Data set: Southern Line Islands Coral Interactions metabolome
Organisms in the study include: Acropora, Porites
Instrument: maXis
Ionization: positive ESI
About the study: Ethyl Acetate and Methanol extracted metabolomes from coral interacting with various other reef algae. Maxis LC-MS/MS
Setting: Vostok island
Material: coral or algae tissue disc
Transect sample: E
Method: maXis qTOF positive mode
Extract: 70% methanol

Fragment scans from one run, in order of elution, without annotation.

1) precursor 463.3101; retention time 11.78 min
m/z (Th)|intensity
123.0349|40
137.1022|39
147.0407|40
151.1134|40
179.0808|41
222.1198|45
226.9662|44
236.1414|41
237.1103|43
249.1137|43
261.0670|44
288.1635|43
337.1832|40
347.1960|45
400.3476|40
443.3459|48
461.2756|100
461.3347|88

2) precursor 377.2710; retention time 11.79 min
m/z (Th)|intensity
107.9645|45
121.1035|31
137.0556|28
139.0738|29
149.1260|28
165.0816|27
177.1629|28
193.0877|48
203.8424|30
207.0947|30
209.0872|30
216.1128|28
276.1488|37
279.1169|27
317.2213|27
323.2225|33
375.2073|40
375.2442|100

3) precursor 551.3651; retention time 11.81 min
m/z (Th)|intensity
117.0966|31
181.0873|22
223.0590|23
226.9513|53
254.2839|26
268.3014|77
279.1512|22
282.3152|65
319.0330|24
391.2003|32
464.5221|23
492.0425|25
492.5497|100
493.5590|85
506.5706|25
548.3641|33
548.8691|23
549.3466|51

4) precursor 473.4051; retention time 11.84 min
m/z (Th)|intensity
116.0540|97
128.1440|33
145.0109|33
172.1143|57
191.0661|32
191.1128|37
221.1474|31
247.1657|36
267.0993|31
315.1937|31
371.2473|33
378.2531|34
387.3221|63
388.2470|31
403.3323|35
417.3628|39
429.2124|37
471.3358|100

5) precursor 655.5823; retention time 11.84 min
m/z (Th)|intensity
229.0913|23
244.9211|26
247.1000|24
251.1524|36
260.9194|31
269.1394|25
279.1637|26
306.9900|23
325.2333|23
338.2797|27
355.0580|25
631.4282|24
652.6387|26
653.1777|29
653.3216|26
653.4238|42
653.4752|23
655.5888|100

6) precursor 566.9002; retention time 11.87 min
m/z (Th)|intensity
158.9633|26
226.9514|100
227.9545|6
254.2824|6
282.3120|13
283.3192|8
284.2973|5
362.9141|6
405.7147|5
429.1816|5
510.5592|8
520.5775|5
563.3757|7
564.3755|13
564.6290|7
565.3395|6
565.3502|6
565.3654|7

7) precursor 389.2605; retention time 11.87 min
m/z (Th)|intensity
91.0577|22
113.0585|20
124.0868|20
131.9678|27
149.0210|20
178.9843|23
179.1450|20
188.9789|25
191.1230|23
219.2364|22
221.0732|21
296.3282|22
301.1580|21
315.3265|24
331.1430|20
333.1785|31
345.2173|24
387.2327|100

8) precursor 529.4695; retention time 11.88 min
m/z (Th)|intensity
175.0257|45
191.0267|45
207.1026|47
226.9534|54
230.9315|44
233.1036|52
277.2172|46
323.0854|44
343.2232|47
354.7190|55
403.3385|47
413.3407|45
460.2998|49
498.3004|47
526.6108|100
527.3521|48
527.4245|62
527.4309|54

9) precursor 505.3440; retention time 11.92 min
m/z (Th)|intensity
209.0750|34
235.0968|29
235.1262|38
240.2639|39
243.1043|28
279.1206|34
284.3004|28
349.1948|31
395.1662|30
402.2760|28
418.2880|31
443.3509|47
445.3807|29
502.3844|44
503.2795|58
503.3289|47
503.3631|100
503.3992|87

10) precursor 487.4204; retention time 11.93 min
m/z (Th)|intensity
121.1009|30
123.0426|50
123.0933|31
195.0974|33
217.0756|29
219.1686|31
226.9494|45
283.1572|33
287.1094|30
288.1153|30
321.1387|31
333.2417|29
361.2600|32
403.2586|34
431.2863|43
460.3426|32
485.2407|31
485.3981|100

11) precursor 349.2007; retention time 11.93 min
m/z (Th)|intensity
111.0486|97
135.8277|42
152.0735|53
172.9072|59
196.9756|51
213.1089|45
213.8184|40
223.1347|51
227.0164|40
235.0907|47
237.1397|50
275.1613|49
286.1794|59
291.2317|50
293.2119|46
325.0668|58
347.1866|100
347.2470|40

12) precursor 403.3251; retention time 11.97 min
m/z (Th)|intensity
105.0681|64
163.0725|64
163.1106|75
179.1045|60
192.1125|60
305.2272|68
315.2247|100
329.2036|67
344.1944|65
347.1831|85
347.2501|69
349.1713|65
353.1695|64
360.2287|63
361.2759|78
401.2733|64
401.3008|69
403.3193|74

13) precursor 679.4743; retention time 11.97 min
m/z (Th)|intensity
104.9906|39
158.9596|53
215.7908|50
270.9820|79
344.8705|40
355.2784|40
359.0301|51
385.2674|49
429.0795|94
456.9208|40
552.3318|49
607.3883|52
607.4869|40
607.5212|41
608.3911|47
663.4561|100
677.4391|56
677.4914|49

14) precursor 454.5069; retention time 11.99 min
m/z (Th)|intensity
106.9433|44
135.0800|57
137.1326|43
145.0996|43
165.0485|53
180.9823|49
186.9208|46
226.2533|100
230.2493|44
231.2515|56
254.2863|65
255.2799|53
258.2847|75
271.1642|42
279.1570|48
333.3266|45
436.4896|62
452.4805|88

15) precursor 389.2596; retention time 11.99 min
m/z (Th)|intensity
123.0828|61
139.0598|51
165.1150|45
178.9930|84
193.0906|46
227.1523|44
249.1597|52
251.1298|74
257.1108|42
261.1476|71
263.1788|41
278.1768|44
300.8001|46
301.1109|43
331.1836|78
387.2082|67
387.2497|100
387.3034|42

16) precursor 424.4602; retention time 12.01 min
m/z (Th)|intensity
131.1625|11
137.0580|11
151.1502|11
153.0623|11
165.0536|13
167.1055|12
172.1678|100
186.1895|11
193.0831|19
200.2011|21
214.2303|15
219.0310|13
236.1670|11
281.1390|15
309.1521|11
357.1626|11
399.3250|13
422.1901|12

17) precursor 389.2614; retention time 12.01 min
m/z (Th)|intensity
121.0707|67
123.0474|49
149.0227|52
166.0831|57
177.1339|49
178.9910|49
179.0595|51
179.1528|60
187.0704|50
277.1387|70
284.9999|54
328.7710|55
329.2412|50
331.1916|78
332.2519|50
333.1859|57
387.1983|67
387.2317|100

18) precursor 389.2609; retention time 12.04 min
m/z (Th)|intensity
141.9171|41
165.0516|53
178.9895|61
187.1043|41
189.0882|39
191.1436|46
203.0739|39
236.8136|43
237.0526|43
263.1270|47
265.8232|57
273.1549|40
280.8197|54
287.1401|39
315.1793|41
321.2031|42
374.7437|40
387.2484|100

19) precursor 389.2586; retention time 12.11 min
m/z (Th)|intensity
123.0801|76
124.1223|78
155.0727|85
185.8440|80
219.1068|89
235.1273|82
242.7507|82
257.1289|82
262.1092|78
279.1957|78
287.1529|89
321.1886|87
321.9453|76
323.1498|100
331.1812|78
340.8638|85
373.3283|80
387.2205|98

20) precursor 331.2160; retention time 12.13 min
m/z (Th)|intensity
109.0366|75
158.9641|63
171.0368|68
185.1268|71
199.0408|89
203.1104|63
205.0809|64
219.1080|82
219.8540|79
240.2776|73
259.1129|80
262.1364|100
271.1483|75
273.1603|63
274.1685|70
275.1251|66
276.1494|61
289.1685|84

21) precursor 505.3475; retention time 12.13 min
m/z (Th)|intensity
155.0388|40
164.9209|38
264.2740|37
281.1162|41
299.1151|35
301.1701|55
303.1898|36
335.2194|36
405.1496|40
443.3428|40
446.2643|48
457.2649|38
502.3347|49
502.3726|40
503.2745|74
503.3187|100
503.3781|40
503.4170|75

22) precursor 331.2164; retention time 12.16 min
m/z (Th)|intensity
113.0634|55
119.0081|54
123.0919|68
123.1215|70
138.1252|59
160.1180|58
165.0156|100
167.0647|51
220.0607|32
223.9008|43
234.1561|59
240.2715|69
252.1884|31
271.1680|54
275.1317|61
285.1786|45
329.1580|39
329.1977|53

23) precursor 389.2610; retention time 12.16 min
m/z (Th)|intensity
114.0071|29
127.9122|27
133.1143|36
183.8346|30
212.1176|28
231.1386|30
235.1287|47
237.1135|29
245.8224|28
247.2068|34
248.0555|30
277.1393|45
278.1442|28
291.1553|34
313.0882|32
329.2013|28
331.3100|34
387.2480|100

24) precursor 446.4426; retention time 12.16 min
m/z (Th)|intensity
107.9680|62
123.0786|81
158.9625|60
159.9644|79
161.0992|62
195.1013|94
212.2481|100
226.9548|69
278.1906|68
307.1125|65
317.1831|61
333.1965|62
343.2769|65
358.2120|61
393.2520|61
439.0828|67
443.2884|96
444.3449|67

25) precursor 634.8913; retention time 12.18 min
m/z (Th)|intensity
88.0578|6
125.1115|7
133.1164|6
158.9642|15
176.9326|6
191.0632|6
226.9524|100
242.9377|7
253.1022|7
276.2714|7
280.1255|6
336.2181|6
340.9240|7
420.9193|8
477.3579|6
496.9182|6
560.3745|7
573.4344|6

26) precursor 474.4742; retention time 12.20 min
m/z (Th)|intensity
135.0050|84
153.0501|66
172.1123|100
172.1499|83
207.8748|62
214.2504|58
223.0584|58
223.1030|56
226.9529|87
262.2231|54
267.1216|56
305.1411|69
388.2980|76
417.2526|57
417.3642|59
439.2884|59
471.3889|80
472.3468|86

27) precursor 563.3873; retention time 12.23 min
m/z (Th)|intensity
90.9803|12
114.0899|9
158.9647|44
191.1074|10
209.0875|10
226.9522|100
254.2880|15
282.3193|18
284.2969|14
391.2294|9
446.3354|9
447.2386|10
450.3515|10
505.3947|9
511.5639|10
561.3383|25
561.3630|26
561.5092|16

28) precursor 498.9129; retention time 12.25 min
m/z (Th)|intensity
113.0611|9
123.1204|10
158.9661|100
177.1075|9
224.8843|9
226.9517|63
230.9266|12
244.2581|9
254.2809|15
268.3049|17
272.2997|11
357.2140|9
403.3364|10
436.1802|10
479.2299|9
495.5767|16
496.5457|93
497.2528|10

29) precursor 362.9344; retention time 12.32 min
m/z (Th)|intensity
111.0767|11
139.0016|12
158.9342|13
158.9644|95
226.9525|35
228.9533|12
233.1160|19
235.0893|12
255.1176|14
295.1106|11
301.1349|16
302.2198|15
303.1580|14
333.4003|12
361.1625|20
361.1884|49
361.2306|45
361.2734|100

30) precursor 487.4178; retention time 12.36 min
m/z (Th)|intensity
158.9653|77
200.9550|49
209.0811|82
216.9364|53
226.9574|65
261.1805|50
262.1560|49
279.1244|50
293.1627|100
350.8634|63
356.1960|48
376.3132|50
417.2307|65
429.3281|48
443.1881|50
485.2889|83
485.3567|83
485.4001|65

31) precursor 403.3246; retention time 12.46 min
m/z (Th)|intensity
163.1062|54
177.0940|55
178.0010|60
191.0658|55
193.0834|59
261.1465|53
262.1454|51
265.1476|50
267.1217|60
277.1717|59
279.1268|58
293.1412|54
301.0346|56
345.2166|78
347.2573|62
363.0754|64
377.1501|54
401.2383|100

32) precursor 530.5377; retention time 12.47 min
m/z (Th)|intensity
150.1387|64
158.9585|78
261.1828|66
290.1094|73
361.2725|91
389.2746|70
411.2325|78
428.3422|82
445.3579|73
463.2627|73
463.3038|73
470.4080|74
473.4241|65
496.3145|70
513.3860|80
527.3257|100
528.3180|70
528.4342|97

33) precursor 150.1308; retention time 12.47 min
m/z (Th)|intensity
106.0539|19
106.0703|42
110.0925|24
119.0607|33
120.0817|29
121.0812|100
121.1385|7
122.0903|24
133.0767|45
134.0709|29
134.0963|75
135.1047|53
135.9928|7
139.0668|31
150.1275|31

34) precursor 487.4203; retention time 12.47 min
m/z (Th)|intensity
113.0610|38
121.0662|35
122.0998|36
133.0841|35
193.1154|35
216.9215|37
226.9580|41
233.0816|38
402.3517|36
419.2301|44
425.3405|38
429.3417|65
453.2741|35
485.2711|45
485.3147|36
485.3676|49
485.3826|82
485.3950|100

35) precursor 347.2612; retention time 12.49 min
m/z (Th)|intensity
109.0300|100
123.0495|77
135.0405|77
151.1011|92
172.0451|89
189.8818|70
192.9383|77
193.0931|70
203.1041|66
211.0876|81
217.1379|72
221.1241|72
257.1519|83
273.1683|72
277.1020|85
327.1867|70
329.1894|70
345.1839|75

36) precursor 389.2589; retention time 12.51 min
m/z (Th)|intensity
65.9240|66
97.0639|92
116.9966|69
137.1040|68
179.1440|69
188.9799|100
207.1569|98
215.0715|77
217.0726|66
219.1213|73
220.0592|76
245.0849|66
255.0743|73
263.1249|87
275.1241|66
303.1176|69
329.2063|66
330.1314|71

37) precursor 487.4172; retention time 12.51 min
m/z (Th)|intensity
107.0828|42
123.0434|50
139.1179|44
145.0773|56
158.9646|56
173.0170|42
207.0595|41
261.1624|41
277.1706|42
345.2873|42
347.2947|41
373.1780|44
373.2972|51
403.2383|44
419.1796|68
485.2980|60
485.3650|53
485.4041|100

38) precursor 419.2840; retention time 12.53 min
m/z (Th)|intensity
121.0987|33
137.1391|37
155.0628|37
171.0633|44
192.1535|34
193.0807|34
194.0816|38
217.0425|56
236.7384|32
249.1787|37
282.1534|48
289.1501|34
291.2318|48
329.2500|44
341.2155|34
417.2238|47
417.2867|100
417.3214|48

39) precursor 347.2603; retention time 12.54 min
m/z (Th)|intensity
96.0861|68
109.1004|62
123.0395|68
125.0932|52
129.0553|72
163.0733|47
183.0976|49
203.1093|54
210.1297|47
211.8354|48
218.0063|49
220.1096|57
235.1029|73
273.1684|100
277.1411|57
287.1500|54
291.2182|52
345.1797|52

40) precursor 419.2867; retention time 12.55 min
m/z (Th)|intensity
111.0807|22
121.0643|22
137.1002|22
171.0655|22
179.0668|23
215.0671|23
291.1219|26
293.1397|23
315.1882|22
331.1890|29
355.2348|24
361.1923|23
371.2337|28
375.1709|26
399.3178|24
417.2538|72
417.2988|100
417.3371|31

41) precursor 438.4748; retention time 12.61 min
m/z (Th)|intensity
125.1002|75
175.0683|72
179.1846|79
195.0646|93
207.1376|75
223.0878|71
232.9084|74
235.1383|84
303.3007|74
311.9297|87
326.1775|95
327.1128|77
369.2048|77
373.1564|100
377.2506|72
415.7652|74
435.2073|79
436.2493|93

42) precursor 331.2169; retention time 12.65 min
m/z (Th)|intensity
90.9952|54
92.0577|59
109.0590|72
109.9671|61
123.0383|77
125.0911|41
132.9852|52
150.0848|31
162.0877|70
226.1299|52
234.1490|54
235.0880|41
240.2735|100
245.0636|64
271.0882|79
287.1166|54
290.2480|51
329.1836|56

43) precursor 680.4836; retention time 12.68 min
m/z (Th)|intensity
179.1156|70
200.9545|77
260.1324|55
277.0760|59
317.2500|56
319.2170|70
335.1886|62
336.2110|66
343.2175|100
405.2894|59
405.9828|56
411.1201|61
511.4198|63
518.5742|57
552.3331|62
607.3882|65
608.3917|80
661.4442|72

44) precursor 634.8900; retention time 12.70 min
m/z (Th)|intensity
158.8586|6
158.9661|16
226.9512|100
227.9572|7
263.0490|6
265.0963|6
275.0920|6
294.9446|10
334.2870|6
349.1873|6
359.3730|6
362.9241|13
400.2647|7
421.2303|6
468.8175|6
591.6844|6
631.4807|6
631.5687|6

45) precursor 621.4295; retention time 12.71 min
m/z (Th)|intensity
193.1241|35
205.1692|31
226.9563|100
247.1784|48
251.2441|34
291.1246|31
322.1970|30
333.2209|34
333.8942|30
337.1315|32
362.9283|37
399.3017|32
461.3729|32
484.3940|31
508.5477|57
509.5469|34
520.5867|47
619.3914|56

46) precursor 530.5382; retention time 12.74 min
m/z (Th)|intensity
178.0969|77
202.0508|51
226.9534|60
255.0217|57
258.0341|66
259.0582|49
263.1360|56
281.1859|53
329.1070|53
416.3140|53
417.3786|76
433.9550|69
443.4031|59
473.3597|89
474.3197|53
527.4119|53
528.4449|100
528.5408|66

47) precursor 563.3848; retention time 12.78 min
m/z (Th)|intensity
90.9764|13
158.9636|62
191.0247|12
197.0881|14
226.9518|100
268.2957|13
282.3195|20
284.2941|31
319.2487|13
321.1328|13
559.4418|18
560.3976|14
561.0058|13
561.3407|13
561.4426|17
561.5735|13
561.8594|13
563.3804|100

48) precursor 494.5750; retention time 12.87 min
m/z (Th)|intensity
95.0861|30
158.9622|47
226.9528|100
249.1436|30
251.0951|33
295.1356|34
321.1751|27
321.2072|26
343.1135|31
359.1870|27
367.2054|27
406.3028|26
429.2362|27
434.2982|28
447.0915|29
491.3331|35
492.2824|31
492.7998|27

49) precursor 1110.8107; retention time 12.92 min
m/z (Th)|intensity
226.9523|68
227.9605|33
290.2156|35
362.9252|44
415.1866|41
430.9152|40
453.3477|34
498.9152|57
567.9064|46
571.4597|37
583.8855|32
634.8556|47
634.8989|55
702.8737|100
764.4657|35
838.8391|44
964.8005|35
1107.5533|32

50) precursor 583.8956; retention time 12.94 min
m/z (Th)|intensity
55.0579|29
111.0829|32
114.9655|29
215.1490|29
221.1309|31
226.9507|76
242.9284|100
243.9446|75
283.3206|34
379.9205|49
446.3783|30
517.4247|34
580.6373|61
581.3425|73
581.6550|32
582.3015|33
582.3814|27
583.8918|80

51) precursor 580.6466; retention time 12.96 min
m/z (Th)|intensity
177.1763|45
226.9525|81
230.1196|42
242.9230|53
254.2815|85
256.2583|53
263.1326|56
282.3144|100
340.2040|42
395.1915|45
492.5525|65
493.5495|56
520.5654|50
577.2784|77
577.3589|82
577.4810|54
578.3380|70
578.6687|47

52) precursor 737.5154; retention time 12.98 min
m/z (Th)|intensity
158.9619|50
159.1132|24
165.0916|24
179.0806|23
226.9500|100
235.1078|25
253.0796|32
263.2129|27
287.2990|25
294.9327|39
351.7347|23
362.9263|30
403.3434|24
425.1308|27
586.2582|23
735.3536|24
735.4341|26
735.5072|35

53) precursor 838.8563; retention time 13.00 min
m/z (Th)|intensity
145.0564|13
226.9528|51
294.9402|34
300.8934|14
335.1833|23
362.9266|100
363.9402|26
375.2513|14
420.8867|13
422.2639|15
430.9149|95
431.9329|22
498.8985|36
522.5984|19
522.9568|13
566.8926|15
834.5278|15
835.6696|18

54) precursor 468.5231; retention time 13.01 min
m/z (Th)|intensity
101.9038|31
116.0524|50
158.9688|33
172.1149|42
216.2300|28
226.2563|28
240.1107|28
241.2809|27
254.2830|82
258.2802|48
353.2189|27
403.3602|33
434.7803|32
438.2816|28
447.1974|29
450.5022|30
466.3122|41
466.5012|100

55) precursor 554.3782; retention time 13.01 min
m/z (Th)|intensity
117.0919|25
158.9638|32
216.9223|25
218.9339|24
226.9515|77
240.2680|34
247.0937|23
294.2466|23
492.5336|29
508.5457|42
509.5420|27
551.2365|27
551.3593|29
551.3659|37
551.6269|42
552.3542|28
552.6066|100
554.3804|35

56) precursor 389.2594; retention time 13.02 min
m/z (Th)|intensity
131.0052|51
149.1333|50
163.0905|60
177.0544|56
178.9823|79
179.1397|50
189.0464|55
232.2196|51
233.1547|57
247.0998|57
273.1671|51
277.1411|85
289.1624|56
318.2040|55
321.2076|55
343.2282|100
386.9340|55
387.2328|55

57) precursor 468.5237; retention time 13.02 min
m/z (Th)|intensity
123.0478|41
130.0956|40
151.1492|51
172.1181|38
228.2363|35
234.1190|39
258.2862|36
263.1196|51
268.3333|41
309.2010|35
413.3705|40
451.3061|36
465.2697|56
466.2285|35
466.3020|38
466.4902|100
466.5220|33
466.5346|36

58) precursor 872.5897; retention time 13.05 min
m/z (Th)|intensity
212.1115|72
226.9512|74
349.2110|52
350.2626|51
362.9277|100
365.1647|64
367.1965|54
430.9130|55
453.1476|52
477.2798|62
480.2848|55
522.5909|76
523.6100|97
734.8696|56
868.5784|68
869.7791|51
870.5807|72
870.6935|63

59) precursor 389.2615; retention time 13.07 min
m/z (Th)|intensity
130.0643|27
139.0439|24
185.1108|25
209.1917|29
219.8573|27
223.8504|25
233.1494|30
235.1443|27
257.1276|30
303.2312|29
305.1836|27
305.2427|25
329.2234|25
331.2018|26
333.1715|25
360.2193|34
361.4367|27
387.2388|100

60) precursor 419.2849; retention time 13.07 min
m/z (Th)|intensity
108.0890|13
109.0991|12
118.0462|14
207.0984|16
215.1316|12
238.0956|15
293.1492|15
331.2923|13
333.2006|15
361.2371|14
363.2552|14
403.2109|12
416.3232|12
416.3597|13
417.2607|27
417.2953|19
417.3428|19
419.2789|100

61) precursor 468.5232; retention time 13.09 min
m/z (Th)|intensity
152.1430|44
182.0873|44
240.2710|85
241.2750|43
242.2467|43
242.2808|46
254.1072|49
258.2829|42
271.2825|43
282.3197|49
298.2686|50
305.2246|48
333.2834|42
406.3400|54
409.2378|43
413.1971|44
450.5027|100
466.5330|94

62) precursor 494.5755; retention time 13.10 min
m/z (Th)|intensity
125.0604|9
158.9650|10
165.9268|10
226.9507|47
295.1028|9
362.9221|14
426.8066|11
427.3221|13
431.3058|10
446.2387|9
459.3888|9
460.3918|9
463.2875|10
491.3462|10
492.3246|12
492.3932|13
492.8065|9
494.5692|100

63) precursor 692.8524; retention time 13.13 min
m/z (Th)|intensity
140.0257|15
158.9630|26
200.9538|15
216.9215|35
218.9207|16
226.9516|100
235.1366|18
243.9338|19
321.1573|14
344.8515|15
351.2231|18
353.9100|18
410.8441|15
420.7791|18
420.8933|18
430.8989|20
535.3254|15
690.7819|28

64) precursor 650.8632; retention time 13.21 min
m/z (Th)|intensity
141.1139|25
181.8507|33
184.7825|26
195.0980|25
226.9479|75
242.9227|100
244.9238|31
344.2022|30
362.9222|38
377.2545|30
380.9039|58
416.8333|27
445.9353|26
446.8878|87
529.0228|26
552.8328|29
630.3975|32
635.6555|27

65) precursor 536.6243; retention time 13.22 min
m/z (Th)|intensity
123.0407|41
135.0013|46
158.9653|46
205.0918|39
219.1281|43
233.1029|51
253.0893|42
261.9102|40
303.1829|42
306.1741|39
311.1482|50
366.9088|38
382.7989|44
408.7822|100
431.1479|49
445.3428|40
477.3836|38
534.6039|40

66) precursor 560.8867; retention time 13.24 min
m/z (Th)|intensity
177.0911|32
218.9245|36
220.9319|100
224.9224|39
271.8982|53
288.9227|98
289.9306|34
295.1923|32
351.2084|35
370.1094|38
373.2904|35
411.6840|40
462.8533|34
497.2497|33
500.7531|38
522.6051|32
527.2792|32
536.0905|33

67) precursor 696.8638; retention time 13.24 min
m/z (Th)|intensity
140.1436|21
150.0970|25
220.9364|21
288.9220|100
313.1678|20
335.7101|24
351.7420|22
353.1992|20
402.9116|24
430.0362|22
466.9172|21
495.2634|24
513.8427|21
523.6001|23
544.8448|23
553.3890|21
630.7613|22
695.3424|20

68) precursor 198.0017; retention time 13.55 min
m/z (Th)|intensity
109.1006|31
116.9323|31
116.9754|30
120.9558|100
133.0816|26
138.9675|38
140.9570|51
146.9174|26
156.9647|47
157.9788|36
158.9686|28
174.9677|49
175.9673|29
176.9868|35
184.0849|28
185.8579|15

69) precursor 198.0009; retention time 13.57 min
m/z (Th)|intensity
97.9900|41
116.9926|33
120.9369|31
120.9537|66
120.9938|37
121.9512|33
122.9510|54
128.9470|39
138.0755|32
138.9543|100
139.0713|39
140.9601|42
156.9647|39
157.9588|41
158.9710|42
162.9149|36
166.9534|37
174.9731|36

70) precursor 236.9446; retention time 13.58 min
m/z (Th)|intensity
115.9616|56
130.0091|45
154.1202|52
156.9673|34
158.9735|40
159.0137|33
164.0779|35
165.8979|35
168.9472|47
168.9757|35
183.9094|100
184.9853|44
188.0268|42
190.1396|37
199.9368|41
203.9530|35
209.8964|34
210.8404|37

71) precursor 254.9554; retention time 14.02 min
m/z (Th)|intensity
105.0745|45
109.1010|31
123.9325|35
131.9848|42
139.9277|36
167.9216|35
167.9797|35
169.9303|32
173.9336|41
178.9194|31
183.9169|43
192.8817|35
198.9304|100
203.9348|39
207.0074|37
208.9391|38
234.9530|73
252.9615|34
